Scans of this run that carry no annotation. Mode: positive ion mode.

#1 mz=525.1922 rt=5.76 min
525.1895:100 | 447.1608:23 | 475.1549:23 | 493.1642:20 | 415.1347:20
507.1766:19 | 457.1807:18 | 429.1495:18 | 475.1921:16 | 443.1292:15
397.1240:15 | 489.2072:15 | 507.2188:15 | 429.1865:14 | 433.1457:14
443.1655:13 | 461.1743:13 | 369.1284:13 | 387.1399:12 | 415.1705:12
461.1384:12 | 355.1132:12 | 457.1437:11 | 401.1185:11 | 401.1549:11
383.1080:10 | 327.1199:10 | 465.1709:10 | 355.1504:10 | 341.1344:9
373.1240:9 | 489.1695:9 | 309.1094:9 | 493.2136:9 | 323.1245:9
411.1395:8

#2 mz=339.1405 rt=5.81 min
339.1378:100 | 261.1090:44 | 219.0989:43 | 247.0932:41 | 201.0885:37
279.1193:37 | 307.1128:35 | 233.1144:29 | 173.0939:27 | 289.1031:25
229.0831:25 | 243.0985:23 | 191.1044:22 | 215.1041:21 | 205.0835:21
187.1096:20 | 159.0784:19 | 187.0731:19 | 321.1288:19 | 321.1652:18
265.1038:18 | 293.1348:18 | 205.1198:17 | 175.1097:17 | 261.1453:17
177.0888:16 | 275.1239:15 | 289.1400:15 | 145.0994:15 | 275.0883:14
229.1193:14 | 243.1349:13 | 217.1198:13 | 203.1044:13 | 247.1296:12
233.0781:12

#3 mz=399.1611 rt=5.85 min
289.1037:100 | 261.1092:95 | 307.1136:95 | 321.1290:86 | 349.1238:84
247.0937:70 | 367.1329:70 | 303.1188:63 | 275.1245:63 | 229.0834:55
219.0989:54 | 339.1381:54 | 399.1573:53 | 243.0990:53 | 275.0883:52
279.1194:52 | 335.1082:52 | 233.1147:51 | 215.1041:50 | 293.1350:49
271.0934:46 | 317.0982:44 | 201.0886:43 | 173.0940:41 | 205.0835:39
257.0782:39 | 325.1239:38 | 245.1143:37 | 233.0780:36 | 331.1137:36
381.1476:36 | 187.0731:35 | 293.0980:35 | 203.1042:34 | 289.1403:34
265.1039:33

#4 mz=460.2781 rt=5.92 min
460.2770:100 | 406.2904:48 | 424.3008:21 | 254.2083:11 | 392.2749:4
391.2675:2 | 410.2858:2 | 393.1501:2 | 419.1634:2 | 425.1759:2
411.1598:2 | 248.1615:2 | 365.1545:1 | 333.1293:1 | 419.1267:1
379.1334:1 | 236.1982:1 | 411.1238:1 | 315.1192:1 | 365.1205:1
266.1720:1 | 361.1238:1 | 234.1458:1 | 305.1338:1 | 347.1440:1
383.1287:1 | 375.1398:1 | 393.1136:1 | 287.1239:1 | 273.1083:1
337.1254:1 | 407.1645:1 | 443.1500:1 | 333.0930:1 | 425.1397:1
351.1396:1

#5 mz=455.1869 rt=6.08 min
455.1822:100 | 345.1291:85 | 405.1497:80 | 377.1547:70 | 423.1601:65
317.1339:58 | 359.1447:57 | 363.1386:57 | 299.1242:56 | 285.1086:52
437.1754:48 | 327.1194:46 | 387.1394:44 | 331.1498:42 | 373.1236:41
391.1337:40 | 257.1142:39 | 303.1190:37 | 331.1138:36 | 423.1233:36
377.1184:34 | 271.0933:34 | 317.0982:31 | 419.1649:30 | 271.1298:30
363.1029:30 | 289.1397:29 | 289.1041:29 | 313.1398:28 | 313.1039:28
395.1265:28 | 405.1135:27 | 395.1645:27 | 243.0988:26 | 275.1251:26
349.1234:26

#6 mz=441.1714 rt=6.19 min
331.1137:100 | 363.1392:92 | 441.1664:88 | 409.1444:87 | 303.1188:85
391.1345:76 | 349.1234:73 | 359.1082:60 | 377.1190:59 | 285.1088:57
271.0934:56 | 317.1341:55 | 345.1289:54 | 391.1705:51 | 381.1480:50
257.1141:49 | 313.1037:49 | 317.0983:48 | 423.1602:48 | 331.1491:47
243.0986:44 | 289.1033:44 | 261.1093:41 | 313.1403:40 | 377.1550:39
363.1764:39 | 321.1290:38 | 299.0880:35 | 275.1245:35 | 299.1245:35
303.1548:34 | 271.1294:33 | 345.1658:33 | 359.1447:33 | 335.1441:32
349.1592:32

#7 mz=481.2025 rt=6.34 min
481.1997:100 | 431.1655:27 | 449.1769:26 | 403.1707:25 | 449.1389:22
371.1444:22 | 463.1913:21 | 343.1496:19 | 385.1605:18 | 417.1500:17
389.1551:16 | 353.1347:15 | 325.1397:15 | 311.1240:15 | 357.1288:14
403.1345:14 | 421.1813:14 | 329.1349:14 | 399.1394:13 | 357.1660:13
421.1444:13 | 413.1555:12 | 431.1292:12 | 445.1809:12 | 463.1549:11
283.1295:11 | 339.1194:11 | 389.1190:11 | 417.1861:10 | 269.1143:10
371.1077:10 | 339.1553:10 | 297.1453:10 | 297.1082:10 | 343.1140:9
431.2016:9

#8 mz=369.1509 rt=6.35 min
231.0988:100 | 369.1465:96 | 337.1239:89 | 277.1037:85 | 291.1190:82
259.0933:81 | 217.0833:69 | 203.1042:59 | 309.1288:59 | 263.1248:57
249.1093:56 | 189.0887:53 | 319.1136:52 | 245.1144:46 | 245.0778:43
213.0883:41 | 305.0983:40 | 319.1493:39 | 273.1089:37 | 259.1296:37
217.1195:36 | 235.0937:35 | 351.1377:34 | 231.1350:34 | 295.1137:33
337.1589:33 | 291.1557:31 | 221.1146:31 | 215.1038:30 | 305.1340:30
199.0730:29 | 273.1453:29 | 185.0938:29 | 323.1434:28 | 219.0990:28
233.1141:28

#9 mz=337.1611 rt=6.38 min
337.1584:100 | 259.1296:40 | 305.1335:33 | 277.1399:32 | 231.1350:31
319.1500:29 | 217.1195:29 | 245.1141:28 | 231.0989:28 | 217.0833:28
287.1243:26 | 203.1040:23 | 277.1033:23 | 189.0887:20 | 245.0779:20
199.1091:20 | 171.1148:19 | 291.1557:18 | 259.0938:18 | 241.1194:18
213.1248:17 | 173.0941:16 | 157.0992:16 | 273.1453:16 | 227.1038:16
185.0939:16 | 199.0728:14 | 305.0971:14 | 175.1096:14 | 301.1394:13
263.1252:13 | 245.1507:13 | 249.1089:13 | 203.0680:13 | 213.0883:12
175.0732:12

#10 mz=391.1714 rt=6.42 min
391.1678:100 | 149.0216:60 | 313.1396:27 | 359.1436:25 | 331.1497:24
373.1594:20 | 271.1294:19 | 341.1340:18 | 299.1237:18 | 285.1449:18
253.1193:14 | 295.1299:14 | 345.1656:14 | 285.1085:12 | 267.1349:12
257.1143:12 | 239.1040:11 | 331.1136:11 | 243.1349:10 | 327.1546:10
317.1342:10 | 373.1961:10 | 281.1137:10 | 211.1093:10 | 229.1200:9
225.1248:9 | 243.0990:9 | 359.1035:8 | 359.1791:8 | 225.0883:8
253.0828:8 | 257.1508:8 | 215.1043:8 | 299.1610:7 | 199.1091:7
241.1196:7

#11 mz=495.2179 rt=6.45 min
495.2155:100 | 463.1550:40 | 385.1603:38 | 445.1812:34 | 477.2071:33
399.1759:30 | 445.1446:29 | 417.1502:28 | 417.1865:27 | 463.1919:26
477.1697:24 | 435.1606:24 | 403.1346:23 | 413.1552:22 | 427.1708:22
403.1709:22 | 357.1291:22 | 367.1494:21 | 385.1248:21 | 371.1440:21
399.1394:20 | 339.1190:19 | 325.1397:19 | 339.1551:19 | 311.1244:19
431.1658:19 | 343.1135:18 | 357.1651:18 | 459.1963:16 | 431.1295:16
353.1342:16 | 329.1341:16 | 389.1535:15 | 449.1758:15 | 435.1971:15
431.2021:15

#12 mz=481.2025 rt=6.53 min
481.1996:100 | 431.1653:31 | 403.1708:29 | 449.1759:26 | 463.1915:26
449.1388:24 | 371.1446:24 | 343.1498:19 | 389.1553:19 | 417.1500:18
385.1598:17 | 325.1396:16 | 357.1288:15 | 399.1396:15 | 311.1241:15
421.1809:15 | 357.1649:13 | 329.1343:13 | 421.1448:13 | 353.1342:13
283.1297:12 | 417.1860:12 | 431.1289:12 | 339.1193:12 | 343.1136:12
361.1599:12 | 413.1550:12 | 389.1192:11 | 403.1346:11 | 431.2017:11
445.1805:11 | 407.1652:11 | 297.1085:10 | 371.1080:10 | 463.1549:10
375.1758:10

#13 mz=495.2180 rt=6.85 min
495.2150:100 | 417.1861:31 | 445.1808:30 | 463.1914:29 | 463.1545:27
385.1601:27 | 477.2067:23 | 399.1755:20 | 403.1704:20 | 357.1653:20
413.1550:20 | 417.1499:18 | 431.1653:17 | 343.1500:17 | 385.1237:17
371.1440:16 | 427.1705:16 | 325.1401:15 | 477.1690:15 | 339.1548:15
367.1494:14 | 403.1346:14 | 445.1443:14 | 435.1906:14 | 353.1355:14
357.1282:14 | 431.1294:13 | 399.1396:13 | 459.1961:13 | 435.1596:13
389.1550:12 | 283.1294:12 | 311.1244:12 | 329.1346:12 | 477.2426:12
297.1451:11

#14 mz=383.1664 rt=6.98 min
383.1628:100 | 273.1090:97 | 291.1191:97 | 351.1391:95 | 245.1143:86
305.1346:84 | 231.0989:72 | 333.1291:64 | 319.1140:57 | 259.0934:52
323.1437:52 | 213.0884:50 | 287.1246:48 | 217.1198:47 | 263.1249:47
203.1043:45 | 259.1299:45 | 277.1401:44 | 185.0939:38 | 189.0889:36
249.1099:35 | 273.1451:35 | 301.1039:35 | 277.1046:35 | 333.1651:35
217.0834:34 | 227.1041:34 | 365.1526:33 | 245.1508:31 | 287.1611:28
305.1704:27 | 319.1497:27 | 199.1092:26 | 245.0782:26 | 231.1350:26
159.0786:26

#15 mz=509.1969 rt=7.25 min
509.1933:100 | 459.1957:12 | 477.1694:11 | 491.2218:11 | 477.2058:10
431.2010:9 | 399.1750:8 | 459.1593:8 | 417.1856:7 | 431.1648:7
417.1492:7 | 445.1804:7 | 449.1752:7 | 399.1387:7 | 427.1699:7
385.1605:6 | 413.1909:6 | 353.1708:6 | 441.1855:6 | 445.1441:6
371.1448:5 | 367.1497:5 | 381.1649:5 | 371.1811:5 | 491.1850:5
385.1247:5 | 473.2114:5 | 413.1590:5 | 325.1394:5 | 449.2118:5
357.1286:5 | 339.1191:5 | 357.1656:4 | 339.1551:4 | 353.1342:4
325.1038:4

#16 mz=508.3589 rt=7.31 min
508.3583:100 | 476.1904:5 | 318.2962:4 | 491.2236:4 | 459.1974:4
300.2856:3 | 282.2760:3 | 473.2116:3 | 476.1531:3 | 148.0321:3
459.1599:3 | 148.0394:3 | 458.1820:3 | 441.1862:3 | 476.2284:2
413.1560:2 | 448.1970:2 | 430.1877:2 | 398.1629:2 | 458.2177:2
491.1867:2 | 148.0258:2 | 416.1693:2 | 436.1817:2 | 413.1938:2
473.1757:2 | 148.0458:2 | 490.2089:2 | 458.1453:2 | 490.2427:2
399.1751:2 | 448.1588:2 | 265.1380:2 | 381.1294:2 | 444.1668:1
431.1668:1

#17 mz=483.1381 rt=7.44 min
483.1376:100 | 433.1811:11 | 373.1602:10 | 289.2126:10 | 451.1912:10
401.1552:9 | 405.1862:9 | 391.1707:8 | 359.1434:7 | 451.1549:7
313.1393:7 | 465.2057:7 | 419.1653:7 | 341.1344:7 | 391.1345:6
147.1150:6 | 269.1528:6 | 133.0997:6 | 337.2155:6 | 331.1490:6
327.1547:5 | 387.1389:5 | 373.1232:5 | 355.1498:5 | 299.1244:5
285.1093:5 | 331.1135:5 | 387.1760:5 | 345.1656:5 | 423.1585:5
433.1443:5 | 313.1031:5 | 149.0945:5 | 275.1967:5 | 189.1250:5
345.1279:5

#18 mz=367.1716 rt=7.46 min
367.1684:100 | 335.1446:27 | 275.1244:26 | 289.1398:22 | 229.1194:20
303.1190:19 | 215.1041:19 | 307.1497:18 | 247.1302:17 | 317.1347:17
261.1092:16 | 257.1140:15 | 187.1095:14 | 233.1145:13 | 243.0986:12
261.1454:12 | 195.0991:12 | 349.1601:12 | 201.0886:12 | 271.1300:12
201.1249:12 | 303.1548:12 | 243.1350:11 | 317.1705:11 | 293.1346:11
247.0939:10 | 159.1149:10 | 321.1648:10 | 219.0989:10 | 173.0939:10
257.1498:9 | 335.1796:9 | 289.1765:8 | 349.1964:8 | 191.1043:8
275.1603:8

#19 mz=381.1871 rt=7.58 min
381.1838:100 | 349.1599:57 | 289.1398:49 | 303.1552:45 | 331.1498:40
271.1296:36 | 229.1196:36 | 243.1350:35 | 363.1757:33 | 317.1344:29
321.1646:29 | 261.1089:29 | 289.1035:28 | 261.1453:28 | 285.1450:26
257.1144:26 | 321.1287:26 | 229.0834:25 | 275.1248:24 | 215.1039:23
349.1230:23 | 201.0886:23 | 243.0988:22 | 247.1298:21 | 303.1187:20
289.1895:20 | 201.1249:19 | 257.1505:19 | 275.1606:18 | 299.1238:18
187.1095:17 | 247.0938:17 | 271.0934:17 | 307.1498:17 | 233.1145:17
173.0941:17

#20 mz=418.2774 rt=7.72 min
136.0601:100 | 418.2756:90 | 288.2863:16 | 377.1527:11 | 369.1497:7
386.1582:6 | 309.1288:6 | 377.1903:5 | 251.1976:5 | 386.2239:5
337.1238:4 | 351.1755:4 | 400.2099:4 | 358.1662:4 | 386.1925:4
340.1567:3 | 319.1134:3 | 341.1544:3 | 400.1746:3 | 277.1031:3
249.1081:3 | 291.1545:3 | 319.1490:3 | 323.1441:3 | 351.1385:3
283.2220:2 | 291.1181:2 | 231.0980:2 | 259.1287:2 | 369.1852:2
383.2012:2 | 221.1137:2 | 133.0991:2 | 217.0823:2 | 337.1593:2
401.1889:2

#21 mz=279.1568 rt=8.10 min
279.1536:100 | 247.1299:31 | 149.0215:29 | 219.1354:14 | 159.1149:11
201.1250:8 | 205.1200:8 | 247.1659:8 | 219.0994:7 | 173.1304:7
145.0994:6 | 187.1095:6 | 159.0786:6 | 131.0840:5 | 191.1044:5
229.1198:5 | 261.1452:5 | 173.0940:5 | 177.0890:5 | 177.1252:4
163.0735:4 | 163.1098:4 | 133.0996:4 | 233.1505:4 | 135.0788:4
187.0732:4 | 247.0939:4 | 201.0887:4 | 135.0424:3 | 123.0791:3
205.0837:3 | 149.0577:3 | 149.0943:3 | 121.0634:3 | 137.0581:3
161.0943:3

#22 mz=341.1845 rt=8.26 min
341.1878:100 | 273.1815:38 | 145.0994:28 | 163.1098:27 | 207.0991:24
165.0891:23 | 161.0941:22 | 291.1559:21 | 249.1094:19 | 231.1350:19
133.0997:19 | 147.0787:18 | 305.2078:18 | 171.1147:18 | 309.1660:18
149.0942:18 | 159.1149:17 | 189.0886:17 | 157.0991:16 | 225.1093:16
131.0840:16 | 147.1152:16 | 135.1151:16 | 263.1609:16 | 175.1096:16
179.1045:15 | 221.1145:15 | 135.0788:15 | 121.0998:15 | 203.1040:14
249.1456:14 | 295.1659:14 | 281.1504:13 | 281.1345:13 | 281.2074:12
291.1921:12

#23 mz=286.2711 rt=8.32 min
268.2602:100 | 286.2705:40

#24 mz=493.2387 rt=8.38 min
493.2360:100 | 461.2116:18 | 443.2019:17 | 383.1806:14 | 401.1915:14
415.2072:13 | 475.2276:13 | 429.1855:12 | 461.1740:11 | 411.1756:10
433.2175:9 | 475.2648:8 | 401.1558:8 | 419.1707:8 | 419.2019:8
323.1599:8 | 433.1810:8 | 397.1963:7 | 425.1915:7 | 369.1659:7
309.1448:7 | 341.1706:7 | 443.2381:7 | 457.2168:7 | 351.1559:7
443.1654:7 | 365.1702:6 | 341.1355:6 | 355.1867:6 | 387.1754:6
243.1353:6 | 383.1454:5 | 447.2326:5 | 295.1297:5 | 355.1496:5
281.1502:5

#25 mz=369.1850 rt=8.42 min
369.1842:100 | 277.1401:20 | 259.1295:19 | 245.1140:18 | 217.1196:14
231.1350:14 | 305.1347:14 | 337.1605:13 | 203.1042:13 | 235.1299:13
319.1495:12 | 325.2695:12 | 295.1506:10 | 291.1546:10 | 175.1096:10
263.1247:10 | 319.1851:10 | 249.1458:10 | 309.1655:10 | 231.0986:10
273.1453:9 | 227.1038:9 | 199.1093:9 | 157.0992:9 | 189.0884:9
171.1145:8 | 189.1253:8 | 147.1149:8 | 217.0833:8 | 133.0995:8
161.0940:8 | 259.1659:8 | 221.1146:8 | 135.0788:8 | 287.1241:8
245.1501:7

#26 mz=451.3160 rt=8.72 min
268.2602:100 | 451.3153:20 | 419.2010:4 | 401.1910:2 | 359.1808:2
373.1965:2 | 341.1708:2 | 433.2178:2 | 327.1552:2 | 387.1757:2
369.1661:2 | 419.1648:2 | 313.1754:1 | 271.1301:1 | 355.1483:1
281.1506:1 | 133.0999:1 | 391.1685:1 | 355.1866:1 | 401.2289:1
267.1350:1 | 391.2057:1 | 173.0941:1 | 345.1650:1

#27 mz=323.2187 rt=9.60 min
323.2158:100 | 291.1920:98 | 273.1817:29 | 263.1973:16 | 165.0890:16
245.1869:14 | 193.1199:13 | 207.0992:12 | 179.1044:10 | 133.0997:10
305.2073:9 | 139.0738:8 | 207.1354:8 | 255.1710:8 | 147.1151:8
161.0942:8 | 149.0944:7 | 137.0946:7 | 121.0998:7 | 145.0995:7
161.1305:7 | 135.1152:6 | 165.1255:6 | 189.1252:6 | 151.1098:6
175.1095:6 | 123.0791:6 | 227.1768:6 | 171.1148:6 | 131.0840:5
231.1716:5 | 159.1150:5 | 157.0993:5 | 282.2186:5 | 147.0787:5
282.1726:5

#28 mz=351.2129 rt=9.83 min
351.2102:100 | 319.1864:92 | 287.1606:81 | 259.1660:22 | 163.0733:13
177.0888:8 | 319.2225:4 | 137.0581:4 | 175.0732:3 | 269.1501:3
151.0734:3 | 177.0526:3 | 149.0941:3 | 159.1147:3 | 121.0998:3
123.0790:3 | 157.0993:2 | 135.0787:2 | 189.0887:2 | 291.1918:2
145.0993:2 | 203.1043:2 | 161.0941:2 | 149.1305:2 | 135.1151:2
301.2127:2 | 131.0838:2 | 123.0424:2 | 171.1147:2 | 241.1556:2
161.1306:2 | 133.0996:2 | 203.1405:2 | 191.0678:2 | 273.1818:2
239.1225:2

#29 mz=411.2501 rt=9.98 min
411.2470:100 | 347.2515:28 | 317.2412:26 | 393.2567:3 | 209.1123:3
333.2379:1 | 361.2322:1 | 305.2045:1 | 357.2770:1 | 148.0379:1
149.1305:1 | 121.0995:1 | 361.2703:1 | 207.1343:1 | 379.1843:1
375.2096:1 | 148.0308:1 | 135.1151:1 | 316.2333:1 | 379.2433:1
133.0994:1 | 370.2046:1 | 329.2437:1 | 241.0832:1 | 145.0993:1
159.1146:1 | 173.1301:1 | 239.1448:1 | 123.1151:1 | 148.0245:1
291.1909:1 | 161.1304:1 | 175.1458:1 | 245.1142:1 | 329.2079:1
147.1149:1

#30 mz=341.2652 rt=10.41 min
341.2624:100 | 277.2134:66 | 309.2396:49 | 127.1102:34 | 135.0788:21
179.1408:20 | 125.0946:18 | 291.2285:16 | 141.1256:16 | 133.0995:12
183.1357:10 | 151.1099:10 | 203.1252:9 | 193.1563:9 | 165.1254:9
123.1153:7 | 259.2031:7 | 147.1151:6 | 123.0791:6 | 169.1202:6
189.1096:6 | 153.0891:6 | 135.1150:5 | 249.2193:5 | 305.2073:5
137.0946:5 | 273.1814:5 | 167.1047:4 | 121.0998:4 | 231.2088:4
131.0840:4 | 263.2342:4 | 145.0996:4 | 149.0943:4 | 139.0737:4
121.0635:3

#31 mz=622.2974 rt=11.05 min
563.2826:100 | 622.2958:90 | 476.2396:6 | 548.2595:5 | 534.2433:2
148.0348:2 | 562.2706:2 | 461.2147:2 | 148.0418:1 | 535.2643:1
148.0281:1

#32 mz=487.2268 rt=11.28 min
487.2255:100 | 367.2773:3 | 142.9366:2 | 446.3213:1 | 375.1649:1
252.2005:1 | 407.2693:1 | 371.1561:1 | 203.1251:1 | 251.1965:1
361.8496:1 | 455.3104:1 | 455.2730:1 | 469.3625:1 | 121.0998:1
284.2262:1 | 335.2567:1 | 218.1958:1 | 311.7036:1 | 463.1693:1
309.0811:1 | 206.0631:1 | 395.2186:1 | 135.1146:1 | 279.2662:1
371.1824:1 | 229.1708:1

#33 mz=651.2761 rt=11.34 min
564.2668:100 | 651.2745:99 | 491.2384:13 | 591.2538:6 | 577.2382:5
549.2437:4 | 505.2537:4 | 623.2773:2 | 579.2905:2 | 619.2490:2
592.2603:2 | 563.2590:1 | 500.2144:1 | 532.2422:1

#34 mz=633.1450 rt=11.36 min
633.1442:100 | 299.2549:10 | 317.2105:8 | 235.2027:8 | 217.1924:6
267.1752:6 | 299.1994:4 | 233.1872:4 | 267.2291:4 | 527.3265:3
350.8452:3 | 285.1849:3 | 624.7782:3 | 257.2667:3 | 236.8090:3
505.3444:3 | 433.0386:3 | 485.4858:3 | 498.2402:3 | 565.5578:3
328.1957:3 | 223.0752:3 | 265.2122:3 | 357.9638:3 | 620.5564:3
365.1270:3 | 245.0145:2 | 415.2987:2 | 328.6925:2 | 150.8559:2
123.1155:1 | 132.8936:1 | 149.0623:1

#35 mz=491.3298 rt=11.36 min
491.3287:100 | 225.1070:12 | 148.0364:3 | 148.0429:2 | 148.0296:2
148.0493:1 | 148.0231:1 | 148.0170:1 | 197.0759:1 | 179.1403:1
235.0917:1 | 148.0556:1 | 223.0909:1 | 121.0995:1 | 459.3236:1
254.9889:1 | 203.1503:1 | 262.0522:1

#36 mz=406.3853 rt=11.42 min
360.3199:100 | 346.3069:36 | 227.2346:24 | 361.3291:19 | 374.3019:18
285.2760:16 | 365.1526:16 | 365.2837:14 | 365.2610:14 | 138.0883:13
374.2649:13 | 218.9544:13 | 318.9341:13 | 328.6588:13 | 206.8153:13
258.1373:12 | 150.9864:12 | 369.0393:12 | 333.9899:11 | 286.8771:11
402.8185:10

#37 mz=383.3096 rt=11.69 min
383.3089:100 | 148.0348:9 | 148.0477:5 | 148.0415:5 | 148.0287:4
148.0225:3 | 148.0538:3 | 148.0596:2 | 148.0165:2 | 371.4114:2
350.1804:2 | 295.2211:2 | 302.1112:2 | 181.1701:2 | 148.0050:1
134.9599:1 | 147.9875:1 | 132.9017:1

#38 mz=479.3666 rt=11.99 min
479.3653:100 | 343.1273:25 | 411.1135:4 | 384.1548:3 | 363.3526:2
278.3410:2 | 238.0655:2 | 359.1540:2 | 200.7681:2 | 217.9658:2
206.8085:2 | 155.8667:1 | 168.8450:1 | 327.8571:1 | 159.8344:1

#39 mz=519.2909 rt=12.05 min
519.2897:100 | 246.0341:13 | 177.9721:3 | 314.0958:2 | 263.1219:2
148.0389:2 | 148.0320:2 | 148.0446:1 | 218.9983:1 | 195.9822:1
148.0262:1 | 148.0201:1 | 447.2868:1 | 313.0877:1 | 148.0512:1
287.0607:1 | 429.2013:1 | 257.0669:1 | 431.4756:1

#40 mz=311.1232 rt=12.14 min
311.1224:100 | 142.9368:54 | 270.2764:15 | 262.8681:12 | 251.0464:12
226.0068:11 | 204.1260:11 | 193.2067:11 | 279.3083:10 | 135.1149:7
209.0538:7 | 124.9295:6

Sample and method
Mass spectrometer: Orbitrap Fusion
Preparation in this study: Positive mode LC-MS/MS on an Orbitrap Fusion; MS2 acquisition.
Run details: method: positive mode, MS2, Orbitrap Fusion
Dataset: DOM Interlab-LCMS 2021 - lab20
